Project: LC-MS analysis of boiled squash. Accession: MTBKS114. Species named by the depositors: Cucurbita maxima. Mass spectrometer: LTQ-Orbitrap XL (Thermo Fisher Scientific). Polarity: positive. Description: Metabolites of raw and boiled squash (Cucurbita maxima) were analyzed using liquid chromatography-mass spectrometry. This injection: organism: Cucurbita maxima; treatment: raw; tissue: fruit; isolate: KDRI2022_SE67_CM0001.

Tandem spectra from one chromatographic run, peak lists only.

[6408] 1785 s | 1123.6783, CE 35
m/z (Th) = 994.5918 1037.5635 1065.5948 1095.6387 1105.6478
Int. = 64 43 1000 34 250

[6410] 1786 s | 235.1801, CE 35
m/z (Th) = 86.0128 87.1018
Int. = 1000 53

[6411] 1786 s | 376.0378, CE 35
m/z (Th) = 307.9246 309.0591
Int. = 1000 47

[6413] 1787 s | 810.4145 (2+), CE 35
m/z (Th) = 308.2701 665.8981 666.5505 679.7945 680.4904 722.6431 728.0501 735.9230 736.6005 737.5602 788.0961 793.4981 994.4377 1065.4031 1066.4408 1164.4587 1165.5590 1166.5380 1221.5272 1222.5222
Int. = 30 71 80 329 294 138 50 44 1000 158 172 86 44 92 49 204 135 31 98 54

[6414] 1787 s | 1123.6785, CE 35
m/z (Th) = 994.5970 1037.6096 1065.5758 1095.5735 1105.6301
Int. = 73 41 1000 36 244

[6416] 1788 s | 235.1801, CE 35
m/z (Th) = 86.0383 87.1048
Int. = 1000 51

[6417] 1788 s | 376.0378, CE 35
m/z (Th) = 307.9638 309.0771
Int. = 1000 38

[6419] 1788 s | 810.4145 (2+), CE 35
m/z (Th) = 308.2365 439.2214 456.1976 666.0372 667.0168 671.2061 679.4180 680.0809 681.0761 722.6190 723.4124 727.6547 728.5018 736.3535 737.0576 787.8130 788.6268 793.5208 801.6621 994.3498 995.4305 1065.4226 1066.4851 1164.4938 1165.4761 1166.5386 1221.5342 1222.4847
Int. = 44 36 33 216 39 31 55 843 111 223 35 73 50 1000 925 182 155 124 30 82 37 136 62 336 194 48 164 87

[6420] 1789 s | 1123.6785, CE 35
m/z (Th) = 994.5220 1037.5410 1065.5498 1095.5729 1105.6036
Int. = 78 42 1000 32 249

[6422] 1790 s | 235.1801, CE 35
m/z (Th) = 86.0245 87.0104
Int. = 1000 53

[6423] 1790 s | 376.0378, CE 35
m/z (Th) = 307.9504 308.9776
Int. = 1000 35

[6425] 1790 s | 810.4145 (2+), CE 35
m/z (Th) = 308.1169 456.1774 538.1768 666.0319 666.9459 679.2567 680.0484 681.0154 722.4254 723.0956 727.5800 728.4789 736.2645 737.0311 787.8146 788.6498 793.2080 794.0629 994.3970 995.4506 1065.3989 1066.4270 1164.4486 1165.4973 1166.5322 1221.4673 1222.5579 1223.4487
Int. = 48 34 33 254 52 36 819 136 137 105 78 35 955 1000 204 148 137 92 79 43 144 78 319 223 37 145 90 33

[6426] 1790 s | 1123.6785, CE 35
m/z (Th) = 994.4946 1037.5605 1065.5999 1095.5679 1105.5764
Int. = 71 42 1000 35 245

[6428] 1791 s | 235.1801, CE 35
m/z (Th) = 86.0214 87.1254
Int. = 1000 54

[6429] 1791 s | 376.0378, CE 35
m/z (Th) = 307.9502 308.9543
Int. = 1000 67

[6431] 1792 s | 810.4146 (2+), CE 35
m/z (Th) = 308.1933 456.1954 665.8369 666.6426 679.7520 680.5295 722.5831 723.4489 727.4407 728.2664 736.3209 737.0528 787.8259 788.5091 793.2552 794.1496 994.3486 995.3985 1065.4457 1066.4185 1164.5010 1165.4885 1166.5367 1221.5005 1222.4801 1223.5167
Int. = 38 35 178 129 478 438 226 38 45 71 1000 756 139 151 134 39 60 37 147 77 299 187 58 133 76 34

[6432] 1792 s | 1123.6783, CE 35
m/z (Th) = 863.3853 994.4785 1037.5249 1065.5708 1095.6423 1105.5898
Int. = 35 75 41 1000 35 253

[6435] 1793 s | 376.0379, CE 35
m/z (Th) = 307.9425 309.0070
Int. = 1000 61

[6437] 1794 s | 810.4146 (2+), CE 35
m/z (Th) = 308.2249 439.1804 456.2028 538.2517 665.8351 666.5625 680.0197 680.9771 722.4107 723.1566 727.6285 736.3099 737.0857 787.8238 788.6398 793.1463 794.0699 994.3353 1065.5176 1066.4695 1164.5428 1165.5159 1166.4963 1221.4653 1222.4954
Int. = 41 31 41 30 121 131 798 114 111 100 78 1000 748 131 146 104 48 61 125 59 292 161 44 135 80

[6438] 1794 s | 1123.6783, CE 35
m/z (Th) = 994.5123 1037.6155 1065.5676 1095.5601 1105.5537
Int. = 78 43 1000 37 240

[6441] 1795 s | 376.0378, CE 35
m/z (Th) = 307.9749 308.8922
Int. = 1000 69

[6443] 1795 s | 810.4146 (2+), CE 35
m/z (Th) = 308.1722 666.0738 667.0508 679.7857 680.5004 722.3837 723.1348 727.6886 736.3790 737.0721 788.0475 788.9738 792.7392 793.3798 794.0431 994.4316 1065.3407 1066.4303 1164.4032 1165.5172 1166.5134 1221.5774 1222.5270
Int. = 44 182 31 465 424 123 79 87 1000 715 230 41 39 74 49 75 122 70 275 168 39 121 76

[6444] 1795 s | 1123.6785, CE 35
m/z (Th) = 994.4746 1037.5764 1065.5710 1095.5276 1105.5886
Int. = 81 43 1000 36 250

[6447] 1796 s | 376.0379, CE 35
m/z (Th) = 307.9765 308.9934
Int. = 1000 70

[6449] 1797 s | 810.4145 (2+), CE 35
m/z (Th) = 308.2275 665.9271 666.5458 679.7729 680.5158 722.6318 723.6262 727.3220 728.1536 736.3729 737.0218 787.8467 788.4982 793.1563 793.9965 994.3777 995.4024 1065.4150 1066.4723 1164.4480 1165.4786 1166.5546 1221.5532 1222.4913
Int. = 38 147 81 449 477 262 36 40 82 1000 752 97 141 88 59 64 41 122 64 313 182 48 128 75

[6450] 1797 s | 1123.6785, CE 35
m/z (Th) = 863.4290 994.5400 1037.6149 1065.5868 1095.5789 1105.5912
Int. = 30 73 41 1000 30 229

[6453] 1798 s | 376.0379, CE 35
m/z (Th) = 307.9577 308.9494
Int. = 1000 55

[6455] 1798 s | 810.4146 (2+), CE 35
m/z (Th) = 666.1714 679.7706 680.5013 722.6196 728.0547 736.1216 736.7460 788.1102 793.1607 794.0402 994.4760 1065.4226 1066.4415 1164.3972 1165.5063 1221.4713 1222.5197
Int. = 150 295 299 122 49 152 1000 187 87 44 44 89 43 187 115 89 50

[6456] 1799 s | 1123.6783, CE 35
m/z (Th) = 994.5303 1037.6069 1065.5591 1095.5605 1105.6237
Int. = 80 43 1000 35 243

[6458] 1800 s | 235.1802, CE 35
m/z (Th) = 86.0391 87.1231
Int. = 1000 51
